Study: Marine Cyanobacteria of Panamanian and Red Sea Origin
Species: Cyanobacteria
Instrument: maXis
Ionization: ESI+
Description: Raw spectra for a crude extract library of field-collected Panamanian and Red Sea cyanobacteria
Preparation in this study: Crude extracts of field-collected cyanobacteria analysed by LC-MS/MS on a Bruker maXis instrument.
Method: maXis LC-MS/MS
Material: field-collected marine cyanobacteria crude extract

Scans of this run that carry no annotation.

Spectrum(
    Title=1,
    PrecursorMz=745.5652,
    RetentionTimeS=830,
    mzs=np.array([146.128,175.134,225.169,317.895,389.787,633.438,634.444,724.644,741.626,742.655,743.357,743.597,743.662,745.561]),
    intensities=np.array([71,79,94,93,82,118,86,64,55,72,60,94,67,999])
)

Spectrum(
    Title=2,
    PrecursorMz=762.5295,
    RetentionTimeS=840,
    mzs=np.array([100.075,101.076,102.127,188.127,355.306,383.142,439.201,440.206,495.268,496.271,497.274,551.329,552.329,607.390,608.391,609.414,662.790,663.342,663.454,664.239,664.454,665.462,725.386,758.732,759.576,760.585,760.663,760.785]),
    intensities=np.array([179,24,42,29,21,52,140,50,541,204,29,344,160,199,74,29,21,22,999,29,351,72,47,31,28,22,35,24])
)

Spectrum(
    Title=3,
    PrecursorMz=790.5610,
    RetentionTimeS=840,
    mzs=np.array([122.094,123.097,124.088,126.068,128.107,128.145,129.109,130.158,131.165,440.195,495.264,496.271,551.324,607.398,663.452,664.456,664.532,666.475,786.539,786.673,787.562,788.633,788.701]),
    intensities=np.array([140,56,140,49,999,92,67,131,35,27,67,70,64,26,166,96,36,26,33,30,52,26,28])
)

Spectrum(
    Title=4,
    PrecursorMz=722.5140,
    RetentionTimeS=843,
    mzs=np.array([383.137,439.202,495.265,496.265,551.328,552.326,607.390,663.451,664.453,665.457,685.434,686.438,722.519]),
    intensities=np.array([27,76,286,105,155,28,39,381,179,65,999,315,22])
)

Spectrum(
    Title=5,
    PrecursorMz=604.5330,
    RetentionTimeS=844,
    mzs=np.array([264.268,518.391,537.386,601.530,601.646,602.542,602.627,604.526]),
    intensities=np.array([54,64,95,87,69,72,56,999])
)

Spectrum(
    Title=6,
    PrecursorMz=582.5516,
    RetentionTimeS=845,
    mzs=np.array([90.861,95.086,97.096,133.104,135.116,175.191,179.145,238.254,245.230,252.267,253.252,256.264,280.262,281.266,294.279,298.272,299.270,308.298,309.299,326.304,327.315,536.505,564.537,565.536,566.528,579.558,580.327,582.546]),
    intensities=np.array([46,33,41,33,70,46,54,58,61,63,41,116,364,217,51,176,129,154,55,336,102,193,236,136,48,105,87,999])
)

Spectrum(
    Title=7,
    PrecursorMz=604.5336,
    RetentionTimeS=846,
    mzs=np.array([365.164,537.396,538.408,571.330,601.391,601.447,601.479,601.553,601.638,602.456,602.533,602.644,604.527]),
    intensities=np.array([57,46,66,44,71,38,60,86,36,42,96,67,999])
)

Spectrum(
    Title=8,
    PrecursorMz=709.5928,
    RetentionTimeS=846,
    mzs=np.array([129.118,146.118,195.075,233.121,301.262,337.206,427.328,428.336,440.202,495.260,506.451,537.396,551.327,585.219,613.518,663.460,671.531,705.526,705.584,705.721,706.012,706.501,706.647,707.487,707.725,709.584]),
    intensities=np.array([80,57,78,81,128,53,416,187,58,88,56,114,70,80,67,115,57,68,80,58,80,94,75,56,93,999])
)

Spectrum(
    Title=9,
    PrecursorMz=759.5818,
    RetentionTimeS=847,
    mzs=np.array([94.065,100.073,122.093,146.116,405.194,423.207,438.284,439.205,495.267,496.267,517.312,535.324,536.325,537.341,551.325,552.332,607.393,639.530,647.449,648.453,648.553,649.456,663.452,664.458,756.501,757.453,757.684,759.576]),
    intensities=np.array([63,17,18,39,41,42,16,43,128,31,17,114,37,21,125,43,23,26,341,131,17,61,74,65,16,16,18,999])
)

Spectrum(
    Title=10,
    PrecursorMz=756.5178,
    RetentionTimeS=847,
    mzs=np.array([82.885,94.064,146.116,163.072,181.048,228.821,233.170,253.072,254.082,271.076,313.274,325.876,423.189,495.326,517.313,535.327,536.324,608.461,626.476,647.451,647.559,648.451,649.455,753.592,753.677,754.592,754.658,754.716]),
    intensities=np.array([124,338,195,120,153,114,143,318,114,130,132,132,336,204,233,383,143,133,139,999,196,492,198,120,158,149,151,175])
)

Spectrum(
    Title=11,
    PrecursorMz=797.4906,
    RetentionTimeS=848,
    mzs=np.array([122.095,136.112,137.107,146.119,147.119,270.985,301.212,311.299,368.204,541.238,643.415,664.464,793.572,794.632,794.750,795.659,795.745]),
    intensities=np.array([441,999,212,973,177,225,251,251,238,169,177,251,173,298,199,164,212])
)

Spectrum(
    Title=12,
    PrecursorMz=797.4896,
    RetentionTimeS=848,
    mzs=np.array([117.059,136.114,137.114,146.117,157.107,219.207,271.987,664.499,793.721,794.702,795.477,795.614,797.482]),
    intensities=np.array([76,320,90,250,75,71,49,79,74,75,49,104,999])
)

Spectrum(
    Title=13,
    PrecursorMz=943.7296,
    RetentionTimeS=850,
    mzs=np.array([122.098,134.099,252.164,307.070,341.221,680.480,689.502,702.464,719.479,831.589,939.713,940.659,941.600,941.663,941.734,943.719]),
    intensities=np.array([92,85,86,62,89,54,56,56,99,123,76,65,59,87,99,999])
)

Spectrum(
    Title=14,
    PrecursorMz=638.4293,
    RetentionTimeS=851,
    mzs=np.array([125.934,262.252,276.271,280.218,303.193,304.201,316.282,356.218,379.184,380.183,395.185,396.195,409.416,540.490,541.473,542.486,618.573,619.585,620.429,621.440,622.453,625.443,633.564,635.415,636.261,636.424,636.495,636.616]),
    intensities=np.array([207,289,138,189,460,211,153,382,484,187,638,235,171,132,189,292,211,171,496,283,220,159,232,183,162,999,174,178])
)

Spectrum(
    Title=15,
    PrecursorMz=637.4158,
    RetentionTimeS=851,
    mzs=np.array([105.068,142.934,168.954,175.144,182.966,246.124,262.255,264.272,303.198,374.234,379.189,380.183,395.182,397.203,409.196,540.478,541.471,618.472,618.564,619.444,619.592,620.432,621.435,622.439,634.404,634.437,635.412,637.412]),
    intensities=np.array([71,58,61,60,44,60,58,61,100,47,215,62,257,73,65,94,124,92,72,47,78,320,167,186,106,106,149,999])
)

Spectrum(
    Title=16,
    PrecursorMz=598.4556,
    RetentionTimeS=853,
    mzs=np.array([105.069,109.102,119.086,124.005,133.101,137.130,150.025,150.129,176.032,245.226,251.259,256.261,260.237,262.253,263.257,264.266,342.209,344.225,345.229,358.239,360.250,578.425,580.442,581.442,582.449,583.458,584.454,596.433]),
    intensities=np.array([98,84,115,171,159,92,257,111,82,96,105,84,127,999,154,126,84,434,107,141,91,147,459,194,297,107,218,195])
)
